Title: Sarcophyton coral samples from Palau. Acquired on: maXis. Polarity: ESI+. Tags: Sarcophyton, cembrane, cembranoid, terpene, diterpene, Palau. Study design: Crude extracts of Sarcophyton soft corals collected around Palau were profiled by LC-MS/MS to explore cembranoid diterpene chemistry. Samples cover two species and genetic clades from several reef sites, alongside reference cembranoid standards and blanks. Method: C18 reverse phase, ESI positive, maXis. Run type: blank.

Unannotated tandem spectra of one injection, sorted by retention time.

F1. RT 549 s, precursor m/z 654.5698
MZ: 84.994 144.076 237.206 257.234 277.263 285.801 334.301 337.115 339.183 339.243 341.201 514.495 652.547 654.569
height: 13 5 3 3 2 2 2 3 5 10 3 3 4 100

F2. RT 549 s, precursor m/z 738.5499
MZ: 182.037 184.052 203.160 293.274 361.266 362.268 376.294 555.482 613.553 614.555 679.470 680.472 681.474 738.542
height: 19 61 16 52 100 19 21 19 59 34 70 26 17 42

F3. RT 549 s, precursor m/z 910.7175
MZ: 104.076 105.079 184.050 500.395 579.226 709.531 851.558 852.571 907.648 907.782 908.612 908.707 908.776 910.720
height: 9 2 2 2 2 2 8 8 3 2 3 2 4 100

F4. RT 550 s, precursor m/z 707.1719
MZ: 181.060 182.034 223.045 311.251 348.257 355.061 356.061 357.057 361.260 362.258 431.087 704.584 705.585 707.170
height: 2 2 2 2 2 2 2 3 4 2 2 6 4 100

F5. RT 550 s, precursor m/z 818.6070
MZ: 128.116 146.956 184.052 613.562 614.562 635.536 636.540 757.518 759.534 760.539 761.543 815.634 816.592 818.604
height: 7 25 36 16 7 30 11 8 100 48 11 7 8 65

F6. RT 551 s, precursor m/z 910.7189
MZ: 104.076 132.074 184.055 207.979 445.276 473.300 629.258 723.593 851.555 852.556 892.602 907.782 908.705 910.717
height: 8 5 2 3 2 3 2 2 7 5 2 3 3 100

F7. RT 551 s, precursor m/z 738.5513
MZ: 182.038 184.053 203.160 293.271 294.279 361.264 362.267 533.489 555.471 613.557 614.555 679.471 680.476 738.546
height: 20 100 16 63 17 65 20 15 15 46 27 41 16 30

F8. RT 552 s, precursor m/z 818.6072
MZ: 86.062 146.957 184.052 613.554 614.557 635.537 636.541 637.551 757.515 759.533 760.535 761.543 816.597 818.605
height: 12 45 36 12 11 36 14 7 9 100 51 13 14 82

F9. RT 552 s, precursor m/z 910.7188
MZ: 104.075 132.075 184.051 207.976 407.744 473.297 591.264 851.565 852.569 892.612 907.768 908.711 908.790 910.718
height: 10 7 3 2 2 2 2 9 2 3 3 2 2 100

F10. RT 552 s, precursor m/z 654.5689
MZ: 81.036 84.993 97.067 181.061 239.221 311.209 339.184 339.242 398.323 500.477 514.490 532.505 652.543 654.568
height: 3 10 3 4 3 4 4 9 4 3 4 4 5 100

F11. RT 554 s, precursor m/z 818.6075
MZ: 86.062 128.115 146.957 184.052 613.554 614.563 635.539 636.544 759.535 760.537 761.544 815.644 816.595 818.607
height: 6 5 27 27 17 9 33 13 100 51 9 5 6 69

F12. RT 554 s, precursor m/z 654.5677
MZ: 84.995 121.071 144.078 157.028 193.060 237.099 237.205 257.232 339.183 339.241 341.197 353.196 651.550 654.568
height: 18 4 4 3 3 3 7 3 7 15 4 3 3 100

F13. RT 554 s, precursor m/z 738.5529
MZ: 146.956 182.035 184.052 277.167 293.272 294.275 361.264 362.267 376.289 434.334 613.557 614.555 679.466 680.474
height: 16 25 100 14 44 14 99 24 23 15 31 20 26 18

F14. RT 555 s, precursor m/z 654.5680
MZ: 84.993 109.070 163.051 219.193 237.096 276.259 339.247 340.140 340.243 341.203 532.508 651.376 652.546 654.568
height: 8 4 2 3 2 3 9 2 3 3 2 2 4 100

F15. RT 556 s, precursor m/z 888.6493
MZ: 104.076 146.956 184.052 482.359 510.388 683.599 701.615 759.532 760.527 818.609 819.614 885.692 886.634 888.646
height: 36 10 31 20 31 14 14 34 12 30 14 10 9 100

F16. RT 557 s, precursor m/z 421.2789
MZ: 251.066 252.069 308.140 309.147 321.150 350.189 351.193 421.278
height: 100 18 11 12 5 23 7 16

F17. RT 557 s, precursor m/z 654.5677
MZ: 84.996 85.068 144.075 239.219 257.236 262.237 311.179 339.186 339.244 340.248 532.508 651.537 652.537 654.569
height: 18 3 7 5 4 6 3 5 14 5 4 4 5 100

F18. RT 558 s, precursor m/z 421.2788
MZ: 251.066 252.070 308.141 309.147 321.149 350.189 351.194 421.279
height: 100 17 8 10 6 19 5 11

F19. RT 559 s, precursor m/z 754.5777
MZ: 184.052 203.159 307.289 330.265 349.188 350.194 361.266 362.269 392.284 613.557 614.560 615.565 752.619 752.678
height: 41 7 8 13 100 12 44 12 16 53 32 9 8 13

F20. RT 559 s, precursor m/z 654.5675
MZ: 84.993 144.076 239.222 282.264 311.212 339.181 339.246 341.196 398.320 514.491 518.497 651.351 651.521 654.566
height: 10 4 5 4 5 5 14 5 5 4 5 4 4 100

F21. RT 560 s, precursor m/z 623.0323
MZ: 289.931 331.942 351.951 393.964 413.971 415.964 455.983 457.981 475.990 477.984 540.004 541.009 558.015 623.032
height: 5 9 7 19 13 10 17 6 17 32 85 9 31 100

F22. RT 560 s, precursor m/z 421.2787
MZ: 238.057 251.066 252.071 308.140 309.147 321.149 350.190 351.196 421.281
height: 4 100 17 11 13 7 23 4 6

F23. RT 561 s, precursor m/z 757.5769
MZ: 97.070 184.052 185.055 311.258 349.191 350.192 613.555 614.562 615.557 754.624 755.628 757.578
height: 3 100 5 5 65 13 16 11 3 8 5 61

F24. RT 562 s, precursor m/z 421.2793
MZ: 193.064 251.066 252.069 308.138 309.147 321.158 333.204 350.189 351.190 365.189 419.187 419.273 421.278
height: 3 100 20 10 11 3 3 18 8 3 3 5 17

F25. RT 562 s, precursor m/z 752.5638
MZ: 184.052 203.161 307.288 349.189 361.267 362.271 392.287 611.529 613.554 614.559 749.615 750.585 750.655 752.568
height: 84 22 22 82 100 24 38 15 82 29 16 22 17 16

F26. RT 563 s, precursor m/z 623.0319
MZ: 289.933 331.943 351.949 393.965 413.970 415.967 455.981 457.980 475.990 477.986 540.004 541.007 558.015 623.031
height: 5 9 7 17 10 12 15 5 15 28 71 9 25 100

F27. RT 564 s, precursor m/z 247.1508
MZ: 107.029 124.059 133.074 148.061 165.092 184.866 205.089 228.217
height: 14 100 4 28 12 4 5 4

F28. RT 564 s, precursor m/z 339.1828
MZ: 74.025 93.037 95.053 102.061 105.040 116.077 193.062 200.182 209.058 219.082 242.234 279.143 296.318 339.180
height: 37 38 66 77 37 45 37 39 55 35 58 46 36 100

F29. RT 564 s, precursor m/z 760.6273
MZ: 184.052 185.056 349.190 350.194 705.482 757.576 758.584 760.623
height: 100 7 44 9 3 44 31 9

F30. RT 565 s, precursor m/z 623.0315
MZ: 289.931 331.943 351.951 393.962 413.970 415.965 455.981 457.981 475.991 477.985 540.004 541.006 558.015 623.031
height: 7 10 8 19 10 11 15 5 24 34 85 8 29 100

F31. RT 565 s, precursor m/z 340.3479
MZ: 97.033 102.061 114.059 119.057 125.070 137.032 149.071 186.165 197.059 209.059 296.320 340.348
height: 3 7 3 2 2 2 2 2 2 5 6 100

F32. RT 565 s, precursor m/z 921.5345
MZ: 305.968 607.257 625.221 626.223 627.221 628.222 639.281 643.233 644.232 645.233 886.562 918.536 919.546 921.536
height: 54 13 100 43 37 13 14 46 18 20 12 35 25 14

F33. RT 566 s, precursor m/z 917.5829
MZ: 305.970 306.971 579.258 580.270 607.253 616.301 625.222 626.225 639.282 640.284 643.234 885.558 886.556 917.584
height: 100 17 23 12 23 12 84 27 44 14 41 24 18 58

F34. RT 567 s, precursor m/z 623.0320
MZ: 289.930 331.943 351.953 393.965 413.970 415.966 455.984 457.978 475.988 477.985 540.004 541.007 558.017 623.032
height: 5 9 7 17 13 11 17 6 16 32 90 10 28 100

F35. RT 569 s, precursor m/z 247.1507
MZ: 71.035 83.025 107.030 124.059 133.950 135.943 136.942 148.061 162.087 165.091 173.050 189.092 212.866
height: 5 5 10 100 6 6 4 29 5 10 5 4 5

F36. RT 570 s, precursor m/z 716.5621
MZ: 121.074 184.052 185.057 251.225 321.308 325.263 326.267 349.188 428.361 577.553 714.609 716.562
height: 3 100 4 3 3 16 4 4 4 7 3 9

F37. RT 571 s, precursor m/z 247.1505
MZ: 91.019 107.030 116.954 118.943 124.059 125.061 136.943 148.063 165.093 189.091
height: 3 15 4 4 100 4 4 26 6 5

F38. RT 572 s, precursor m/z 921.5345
MZ: 305.968 306.973 625.221 626.226 627.220 628.222 639.280 643.232 644.234 645.232 903.527 918.550 919.537 921.534
height: 35 10 100 43 38 12 14 37 17 16 11 23 16 17

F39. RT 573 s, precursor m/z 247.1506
MZ: 107.030 123.053 124.058 125.060 148.063 165.092 212.858
height: 11 4 100 7 25 12 3

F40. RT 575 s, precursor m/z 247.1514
MZ: 79.019 117.929 124.059 125.059 147.062 148.061 165.090 189.094
height: 4 4 100 7 4 23 12 6

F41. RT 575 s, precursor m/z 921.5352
MZ: 305.967 579.260 625.222 626.224 627.219 628.220 639.280 643.231 644.230 645.228 903.520 918.540 919.539 921.539
height: 23 7 100 42 35 12 11 39 18 16 15 18 15 14

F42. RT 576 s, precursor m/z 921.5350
MZ: 305.968 625.223 626.223 627.221 628.220 639.278 642.227 643.231 644.234 645.231 903.526 918.543 919.539 921.539
height: 22 100 36 30 10 7 9 37 15 16 9 14 9 12

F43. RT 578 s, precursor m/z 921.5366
MZ: 305.969 625.221 626.223 627.220 628.223 642.221 643.231 644.239 645.234 903.519 904.527 918.533 919.543 921.540
height: 27 100 45 37 15 11 44 20 16 13 8 15 11 14

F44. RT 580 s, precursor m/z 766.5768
MZ: 146.956 163.986 184.053 185.058 321.304 322.307 361.263 583.500 625.519 707.500 708.503 709.510 764.563 766.573
height: 18 11 100 7 31 9 12 10 13 25 11 8 8 17

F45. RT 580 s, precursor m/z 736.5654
MZ: 109.073 182.037 184.053 203.161 307.287 361.265 362.271 376.292 432.318 434.334 613.554 679.464 733.566 733.635
height: 9 28 36 18 11 100 20 21 26 10 39 9 15 10

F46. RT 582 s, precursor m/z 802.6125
MZ: 104.076 132.075 184.052 185.054 800.607 802.615
height: 18 6 14 4 100 15

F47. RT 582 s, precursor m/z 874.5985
MZ: 120.939 184.055 207.979 667.604 668.608 685.616 686.616 687.621 759.530 787.565 788.564 814.592 818.604 874.597
height: 7 12 100 27 11 15 12 9 7 9 11 8 17 38

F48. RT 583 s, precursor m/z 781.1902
MZ: 184.052 300.049 355.058 356.063 357.063 361.014 373.094 377.224 639.532 723.537 777.664 778.654 779.682 781.190
height: 19 3 6 5 5 3 4 7 7 4 3 4 3 100

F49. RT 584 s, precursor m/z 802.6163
MZ: 104.076 132.075 184.052 800.608 802.614
height: 16 6 12 100 15

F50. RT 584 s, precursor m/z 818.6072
MZ: 86.062 128.117 146.957 184.052 613.553 614.565 635.538 636.542 759.533 760.537 761.540 763.513 764.519 818.607
height: 10 6 34 24 18 11 37 16 100 52 14 16 7 73

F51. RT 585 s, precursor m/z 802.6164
MZ: 104.076 132.075 184.052 185.055 800.607 802.613
height: 16 6 12 3 100 15

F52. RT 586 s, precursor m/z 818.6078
MZ: 86.063 128.115 146.958 184.053 613.555 614.561 635.537 636.540 759.533 760.538 761.540 763.512 764.519 818.607
height: 10 5 33 21 14 9 25 19 100 48 13 18 4 60

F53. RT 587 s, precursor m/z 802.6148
MZ: 104.076 132.075 184.052 800.607 802.616
height: 17 8 16 100 16

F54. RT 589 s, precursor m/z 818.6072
MZ: 128.115 146.956 184.052 613.552 614.556 635.537 636.543 759.533 760.537 761.544 763.512 764.525 816.612 818.609
height: 5 29 23 12 5 29 17 100 47 10 14 7 7 66

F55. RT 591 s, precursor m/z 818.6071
MZ: 128.118 146.957 184.052 383.357 613.556 614.556 635.537 636.537 759.534 760.531 761.539 763.519 816.607 818.607
height: 6 35 28 6 18 7 32 14 100 55 13 16 6 81

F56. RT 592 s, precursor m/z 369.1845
MZ: 97.035 123.005 123.049 137.032 179.047 181.064 184.867 195.010 209.058 237.093 249.095 267.103 285.000 293.124
height: 47 37 35 40 41 92 61 34 55 100 46 48 71 60

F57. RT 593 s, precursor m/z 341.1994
MZ: 109.072 133.080 161.108 162.890 171.016 183.042 205.027 209.060 253.130 266.098 297.325 339.084 339.179 341.198
height: 8 6 10 5 6 7 5 20 7 6 7 7 22 100

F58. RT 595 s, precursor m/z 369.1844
MZ: 123.014 123.051 179.047 181.063 183.040 184.869 197.056 223.074 237.094 249.214 295.139 311.132 311.181 367.198
height: 66 51 43 68 62 30 30 100 65 25 34 25 29 45

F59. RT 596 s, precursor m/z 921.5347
MZ: 305.968 593.196 625.221 626.224 627.220 628.224 642.223 643.231 644.232 645.231 903.526 904.526 905.521 921.536
height: 6 6 100 45 45 11 10 40 17 15 11 6 6 11

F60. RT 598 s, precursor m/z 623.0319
MZ: 289.929 331.942 351.953 393.965 413.972 415.966 455.981 475.988 477.985 478.986 540.004 541.004 558.014 623.030
height: 5 7 7 18 9 10 13 14 25 6 82 7 24 100
